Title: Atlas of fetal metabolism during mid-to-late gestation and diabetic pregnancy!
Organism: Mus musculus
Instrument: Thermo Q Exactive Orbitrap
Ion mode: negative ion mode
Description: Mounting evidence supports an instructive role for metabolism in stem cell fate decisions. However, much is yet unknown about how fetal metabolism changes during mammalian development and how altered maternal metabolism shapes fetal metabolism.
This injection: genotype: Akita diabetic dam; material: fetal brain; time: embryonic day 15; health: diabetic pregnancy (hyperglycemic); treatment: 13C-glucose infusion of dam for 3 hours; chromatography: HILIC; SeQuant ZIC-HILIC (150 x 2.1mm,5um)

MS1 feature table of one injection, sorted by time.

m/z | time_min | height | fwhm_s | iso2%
175.9996 | 7.58 | 4.9e4 | 18 | -
195.0184 | 7.58 | 4.7e4 | 18 | -
111.0181 | 7.58 | 4.1e4 | 33 | -
384.0474 | 7.58 | 3.7e4 | 21 | -
394.0960 | 7.63 | 1.7e5 | 15 | -
149.0529 | 7.63 | 8.7e4 | 30 | -
339.0607 | 7.63 | 8.4e4 | 18 | -
337.0753 | 7.68 | 2.2e5 | 24 | -
593.1394 | 7.68 | 2.1e5 | 15 | -
129.0365 | 7.68 | 2.1e5 | 12 | -
264.1071 | 7.68 | 2.1e5 | 21 | -
468.1086 | 7.68 | 1.6e5 | 15 | -
308.0400 | 7.68 | 8.0e4 | 21 | -
478.0834 | 7.68 | 7.4e4 | 12 | -
217.0810 | 7.68 | 5.8e4 | 42 | -
286.1246 | 7.68 | 5.3e4 | 18 | -
265.0182 | 7.68 | 4.3e4 | 24 | -
271.0584 | 7.68 | 4.2e4 | 12 | -
218.0287 | 7.68 | 4.1e4 | 57 | -
282.0630 | 7.68 | 3.6e4 | 12 | -
307.0709 | 7.73 | 1.9e5 | 24 | -
313.1261 | 7.73 | 1.6e5 | 18 | -
328.1255 | 7.73 | 1.4e5 | 12 | -
292.0650 | 7.73 | 1.1e5 | 30 | -
501.1128 | 7.73 | 9.6e4 | 18 | -
444.1688 | 7.73 | 9.4e4 | 21 | -
281.0431 | 7.73 | 9.4e4 | 18 | -
71.5146 | 7.73 | 7.6e4 | 24 | -
263.0073 | 7.73 | 5.7e4 | 15 | -
521.1280 | 7.73 | 5.4e4 | 15 | -
455.0919 | 7.73 | 5.3e4 | 12 | -
276.1083 | 7.73 | 5.2e4 | 18 | -
353.0700 | 7.73 | 5.0e4 | 18 | -
380.0806 | 7.73 | 4.8e4 | 12 | -
208.0161 | 7.73 | 4.2e4 | 27 | -
286.0415 | 7.78 | 2.0e5 | 27 | -
326.1066 | 7.78 | 1.9e5 | 18 | -
286.1143 | 7.78 | 1.7e5 | 21 | -
489.1387 | 7.78 | 1.2e5 | 18 | -
286.0795 | 7.78 | 8.9e4 | 12 | -
